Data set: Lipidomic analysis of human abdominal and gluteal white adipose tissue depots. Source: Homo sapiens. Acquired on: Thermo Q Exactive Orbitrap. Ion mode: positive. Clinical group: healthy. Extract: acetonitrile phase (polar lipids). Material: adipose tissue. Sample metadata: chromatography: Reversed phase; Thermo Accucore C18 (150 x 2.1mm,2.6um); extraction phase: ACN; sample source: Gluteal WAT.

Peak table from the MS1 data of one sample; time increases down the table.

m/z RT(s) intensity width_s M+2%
304.8962 419 4.5e4 51 -
327.2536 422 4.7e5 45 -
464.4322 422 2.8e5 43 -
502.4114 422 1.8e5 40 -
434.3762 422 1.7e5 16 -
369.8886 422 1.3e5 267 -
456.3576 422 1.1e5 13 -
490.8708 422 7.0e4 240 -
799.5695 422 5.8e4 53 -
511.8209 422 5.4e4 56 -
257.1632 422 4.7e4 56 -
601.4414 422 4.7e4 16 -
647.5138 425 3.9e5 13 -
447.9050 425 2.7e5 288 -
352.8982 425 2.3e5 275 -
326.3425 425 2.3e5 56 -
517.9038 425 1.0e5 75 -
272.9450 425 1.0e5 382 -
494.8304 425 1.0e5 291 -
573.8511 425 9.7e4 272 -
659.2886 425 8.3e4 56 -
683.3681 425 6.9e4 48 -
412.8541 425 6.6e4 139 -
507.1391 425 6.2e4 200 -
378.9013 425 6.0e4 200 -
580.2296 425 5.1e4 19 -
439.8728 425 4.7e4 80 -
252.1579 425 4.5e4 16 -
563.8230 425 4.5e4 16 -
479.3510 427 3.1e5 11 -
300.8960 427 2.9e5 403 -
566.8900 427 2.3e5 256 -
501.3332 427 2.2e5 11 -
368.8835 427 2.2e5 347 -
971.7533 427 1.3e5 24 -
969.7389 427 7.7e4 13 -
294.2412 427 6.9e4 67 -
365.2784 427 6.7e4 53 -
801.5856 427 6.4e4 61 -
427.8475 427 6.3e4 115 -
641.3979 427 5.4e4 51 -
445.1216 427 5.3e4 16 -
557.4144 427 5.0e4 75 -
480.8417 427 4.8e4 32 -
287.2224 427 4.3e4 64 -
436.8716 430 1.9e5 288 -
379.9174 430 1.9e5 285 -
371.1021 430 1.7e5 37 -
612.1652 430 1.1e5 29 -
445.3686 430 9.7e4 16 -
400.4160 430 8.9e4 37 -
355.0707 430 7.2e4 21 -
572.4893 430 5.1e4 67 -
368.2207 430 5.1e4 56 -
253.1805 433 5.0e5 13 -
647.4240 433 2.5e5 11 -
437.8761 433 1.7e5 248 -
710.4915 433 1.2e5 13 -
964.7839 433 6.8e4 13 -
514.8772 433 6.2e4 193 -
454.8665 433 5.0e4 29 -
453.3992 433 4.7e4 53 -
442.1263 433 4.3e4 40 -
697.4780 435 2.8e5 11 -
420.4059 435 2.3e5 45 -
515.8931 435 1.7e5 259 -
349.2873 435 1.6e5 11 -
427.3582 435 1.5e5 18 -
403.3792 435 7.4e4 43 -
446.8890 435 7.0e4 211 -
708.8219 435 4.7e4 24 -
561.1109 435 4.7e4 18 -
333.3353 435 4.4e4 24 -
475.3108 435 4.4e4 64 -
374.8402 435 4.2e4 16 -
316.8701 435 4.1e4 32 -
546.8328 438 6.6e4 142 -
448.3380 438 5.0e4 11 -
301.9009 440 5.4e4 91 -
647.3851 440 5.0e4 86 -
776.5808 443 1.0e5 21 -
495.8353 443 4.7e4 61 -
304.8962 443 4.1e4 16 -
504.3217 443 3.7e4 16 -
900.5621 446 9.0e4 11 -
915.6707 446 7.6e4 13 -
385.1547 446 5.7e4 166 -
579.8090 446 4.7e4 45 -
516.3920 446 4.4e4 21 -
415.1066 446 4.3e4 40 -
642.4719 446 4.2e4 45 -
628.8611 446 4.2e4 45 -
477.0981 446 3.9e4 27 -
498.9024 448 3.4e5 264 -
583.3788 448 2.0e5 238 -
851.6381 448 1.2e5 19 -
473.3614 448 1.0e5 11 -
859.6077 448 7.0e4 13 -
499.0804 448 4.7e4 19 -
480.8418 448 4.7e4 45 -
460.2933 448 4.4e4 24 -
426.3225 451 1.8e5 19 -
359.3529 451 8.9e4 40 -
376.3794 451 8.6e4 45 -
651.8677 451 8.2e4 256 -
496.5102 451 6.3e4 53 -
381.3345 451 5.8e4 21 -
572.4354 451 4.1e4 16 -
360.8513 451 3.9e4 40 -
709.8266 454 5.4e4 86 -
505.3527 454 5.0e4 37 -
479.4835 454 4.2e4 16 -
283.2272 454 4.1e4 16 -
915.7059 456 1.9e5 11 -
311.2572 456 6.8e4 168 -
526.3628 456 5.9e4 35 -
587.3363 456 5.5e4 16 -
492.3685 456 4.7e4 29 -
501.4658 456 4.6e4 16 -
391.1083 456 4.2e4 24 -
431.3531 459 4.3e5 11 -
485.3400 459 2.1e5 11 -
449.3571 459 2.0e5 40 -
427.3793 459 1.4e5 27 -
302.1449 459 1.2e5 264 -
752.5238 459 9.8e4 13 -
472.4378 459 9.5e4 27 -
444.4060 459 9.4e4 29 -
828.5557 459 8.1e4 11 -
561.3201 459 7.6e4 19 -
492.4425 459 6.8e4 11 -
349.0610 459 5.0e4 53 -
255.1962 459 4.5e4 22 -
601.4414 459 4.4e4 16 -
778.5398 462 2.2e5 19 -
556.3653 462 1.1e5 24 -
445.3687 462 6.8e4 13 -
548.8294 462 3.8e4 19 -
661.5296 465 3.8e5 16 -
506.4220 465 2.6e5 38 -
425.3639 465 2.3e5 51 -
470.4215 465 1.1e5 53 -
307.1908 467 8.9e4 80 -
389.5891 467 5.5e4 83 -
801.5852 467 5.2e4 11 -
482.8561 467 4.4e4 13 -
414.4316 470 2.6e5 37 -
419.3526 470 1.1e5 16 -
463.3200 470 5.7e4 35 -
376.2705 470 4.2e4 30 -
461.3638 473 4.4e5 40 -
790.5606 473 2.1e5 16 -
337.2744 473 6.7e4 11 -
804.5554 475 3.8e5 29 -
755.5440 475 2.8e5 24 -
499.3205 475 1.5e5 32 -
572.8477 475 9.2e4 280 -
687.5449 478 1.4e5 24 -
719.5715 478 7.6e4 13 -
452.2347 478 5.6e4 37 -
352.3581 481 7.8e4 35 -
558.8582 481 5.8e4 83 -
770.8525 481 5.8e4 109 -
302.2334 481 3.9e4 21 -
808.5138 483 2.1e5 11 -
640.8352 483 6.2e4 163 -
854.5704 486 2.1e5 13 -
445.3684 486 1.1e5 16 -
802.5960 486 8.6e4 51 -
512.3858 486 7.2e4 11 -
666.4532 486 6.7e4 13 -
516.3920 486 6.1e4 29 -
408.9201 486 5.7e4 83 -
483.8434 486 5.1e4 19 -
520.3338 486 4.5e4 54 -
558.4031 486 4.0e4 29 -
355.2848 489 5.4e5 24 -
929.5144 489 5.1e5 13 -
545.3827 489 1.2e5 24 -
568.4582 489 1.0e5 13 -
558.4741 489 9.0e4 13 -
612.5572 489 6.6e4 48 -
271.1903 489 4.1e4 35 -
881.5167 491 5.3e5 11 -
599.5047 491 5.2e5 11 -
859.5346 491 4.5e5 11 -
530.4427 491 3.7e5 13 -
903.5004 491 2.7e5 11 -
997.5017 491 1.8e5 11 -
686.1830 491 9.3e4 11 -
834.5298 491 8.8e4 21 -
322.1863 491 6.9e4 211 -
285.2987 491 4.4e4 32 -
287.1492 491 4.2e4 43 -
439.8170 494 6.6e4 216 -
719.8556 494 6.4e4 96 -
453.3991 494 4.6e4 19 -
431.9186 494 4.6e4 99 -
762.5452 497 1.2e5 16 -
766.5418 497 1.1e5 13 -
734.4981 499 4.4e5 13 -
467.3176 499 3.0e5 16 -
462.3626 499 2.4e5 19 -
879.5798 499 1.5e5 13 -
445.3359 499 1.1e5 19 -
654.2485 499 8.1e4 13 -
385.2354 499 4.6e4 27 -
784.5138 502 3.1e5 11 -
852.5591 502 1.4e5 27 -
355.0705 502 7.2e4 13 -
562.8182 502 6.0e4 56 -
546.4892 505 2.1e5 46 -
425.2158 505 1.6e5 368 -
765.5146 505 1.4e5 16 -
497.3615 505 1.2e5 37 -
520.4373 505 5.1e4 27 -
269.1752 505 4.4e4 27 -
283.2267 505 4.2e4 19 -
726.5048 507 2.3e5 16 -
475.3793 507 8.7e4 37 -
372.0667 507 7.7e4 200 -
776.5795 507 6.2e4 24 -
558.8581 507 5.3e4 19 -
505.8923 507 5.2e4 38 -
576.4666 510 4.4e5 19 -
569.3645 510 2.9e5 16 -
802.5368 510 2.8e5 19 -
791.5292 510 2.3e5 13 -
733.5486 510 2.1e5 24 -
856.5864 510 1.7e5 22 -
742.5388 510 1.6e5 21 -
701.4967 510 1.5e5 13 -
821.5109 510 6.7e4 16 -
427.2655 510 5.5e4 56 -
299.2222 510 5.5e4 128 -
726.0237 510 5.2e4 27 -
557.4146 510 5.0e4 24 -
504.3206 510 4.6e4 24 -
307.1904 510 4.5e4 27 -
569.3858 513 3.8e5 16 -
782.4972 513 3.7e5 13 -
810.5289 513 3.2e5 24 -
804.4763 513 1.5e5 11 -
836.5441 513 1.1e5 29 -
585.3597 513 1.1e5 16 -
592.4613 513 1.0e5 11 -
859.5167 513 9.6e4 16 -
644.4947 513 6.8e4 219 -
429.2612 513 6.1e4 208 -
526.3619 513 5.8e4 40 -
575.5048 513 5.0e4 16 -
978.8346 515 3.5e5 11 -
971.7321 515 3.1e5 11 -
564.4302 515 2.6e5 19 -
999.7666 515 2.0e5 11 -
601.5221 515 9.6e4 43 -
285.2430 515 5.2e4 144 -
257.1369 518 6.2e4 195 -
260.1578 518 5.7e4 166 -
452.2346 518 5.5e4 22 -
341.2327 518 4.5e4 24 -
820.5091 521 9.7e4 24 -
337.2356 521 5.9e4 139 -
628.4989 521 5.7e4 198 -
353.2692 521 5.1e4 192 -
328.3215 521 4.7e4 14 -
792.5775 523 4.7e5 19 -
828.5524 523 4.3e5 19 -
339.2898 523 3.0e5 22 -
494.5671 523 1.9e5 22 -
846.5242 523 1.3e5 13 -
830.4934 523 1.2e5 32 -
756.6264 523 1.1e5 19 -
756.4981 523 9.0e4 11 -
263.2375 523 5.7e4 217 -
431.2378 523 5.1e4 43 -
287.1490 523 4.3e4 16 -
890.5764 526 3.3e5 8 -
808.5153 526 1.9e5 35 -
738.5083 526 1.7e5 11 -
775.5495 526 1.4e5 16 -
797.5312 526 1.3e5 16 -
896.5382 526 1.1e5 11 -
336.1293 526 9.8e4 227 -
874.5567 526 8.0e4 11 -
256.9626 526 8.0e4 163 -
374.0638 526 7.1e4 211 -
281.1747 526 6.9e4 363 -
293.1738 526 5.0e4 19 -
727.5775 529 1.5e5 24 -
698.5010 531 1.2e5 13 -
612.5580 531 5.1e4 19 -
742.5640 534 2.7e5 11 -
481.4740 534 8.9e4 21 -
628.5527 534 8.2e4 317 -
770.8516 534 5.4e4 40 -
301.9006 534 4.5e4 35 -
640.8354 534 4.4e4 21 -
317.1155 537 6.6e4 131 -
349.0607 537 5.5e4 67 -
651.3366 537 5.4e4 118 -
262.8884 537 4.9e4 21 -
362.9270 539 5.0e5 283 -
802.5372 539 3.5e5 16 -
634.8774 539 1.4e5 241 -
270.9782 539 1.2e5 310 -
359.2055 539 8.2e4 233 -
342.3737 539 7.1e4 217 -
511.3771 539 6.0e4 13 -
714.5075 542 1.8e5 13 -
738.5446 542 1.4e5 13 -
372.1367 542 1.1e5 366 -
702.8650 542 9.9e4 243 -
259.1330 542 8.6e4 328 -
872.5407 542 7.6e4 13 -
362.2907 542 5.3e4 35 -
362.8666 542 4.5e4 19 -
299.1107 545 1.5e5 254 -
688.5270 545 1.1e5 35 -
479.2627 545 6.3e4 128 -
342.8691 545 5.0e4 32 -
686.4975 545 4.7e4 11 -
451.2313 547 2.2e5 152 -
692.8363 547 8.3e4 211 -
284.9105 547 5.5e4 48 -
383.3316 547 5.5e4 32 -
335.1259 550 4.1e5 243 -
924.2711 550 4.1e5 11 71
794.5701 550 3.2e5 27 -
764.5254 550 1.9e5 27 -
774.5275 550 1.5e5 11 -
790.5378 550 9.8e4 16 -
721.5857 550 8.0e4 19 -
270.3159 550 5.7e4 24 -
340.9323 550 5.3e4 171 -
261.1118 553 6.9e4 238 -
417.3466 553 6.5e4 123 -
389.5887 553 6.2e4 32 -
521.8505 553 4.8e4 40 -
412.8540 553 4.8e4 29 -
880.5919 555 4.9e5 13 -
858.5272 555 2.5e5 13 -
738.5087 555 2.3e5 11 -
885.5478 555 1.7e5 11 -
459.3839 555 1.2e5 19 -
786.6037 555 7.7e4 11 -
269.2481 555 7.1e4 366 -
715.5762 558 3.1e5 19 -
309.2058 558 8.6e4 398 -
714.5445 561 3.9e5 29 -
858.6017 561 3.2e5 16 -
719.5714 561 2.1e5 13 -
571.4618 561 7.5e4 230 -
376.2703 561 5.0e4 21 -
999.5171 563 5.6e5 11 -
1024.6793 563 4.2e5 11 -
740.5234 563 3.8e5 24 -
1067.5050 563 3.1e5 11 -
854.5711 563 2.5e5 16 -
1016.5071 563 2.2e5 13 -
955.7575 563 2.0e5 83 -
610.5781 563 2.0e5 16 -
341.3057 563 1.8e5 1511 -
989.4883 563 1.6e5 11 -
449.3609 563 1.5e5 11 -
1051.4805 563 1.3e5 11 -
376.3065 563 1.2e5 209 -
594.4866 563 7.6e4 13 -
488.3594 563 5.3e4 62 -
390.3225 563 5.2e4 142 -
558.4735 566 4.4e5 16 -
383.3159 566 3.0e5 13 -
640.5883 566 2.8e5 16 -
586.5051 566 8.7e4 11 -
294.2409 566 8.4e4 118 -
330.2644 566 7.6e4 360 -
287.1490 566 6.6e4 29 -
363.3107 566 6.5e4 24 -
265.2167 566 6.1e4 166 -
592.4580 569 5.5e5 11 -
433.3682 569 5.4e5 16 -
585.3563 569 3.6e5 11 -
415.3576 569 3.4e5 16 -
577.5198 569 2.0e5 16 -
257.1905 569 6.9e4 272 -
806.4933 571 4.1e5 13 -
828.4745 571 1.7e5 11 -
300.2175 571 6.9e4 225 -
716.5576 574 2.6e5 27 -
787.5459 574 2.0e5 22 -
559.4342 574 1.6e5 19 -
554.4793 574 9.2e4 13 -
304.1549 574 7.3e4 230 -
410.8568 574 5.9e4 11 -
476.3085 574 5.9e4 62 -
856.5088 577 4.3e5 11 -
860.5420 577 2.5e5 14 -
878.4896 577 2.0e5 14 -
624.8480 577 7.9e4 13 -
509.3251 577 5.9e4 27 -
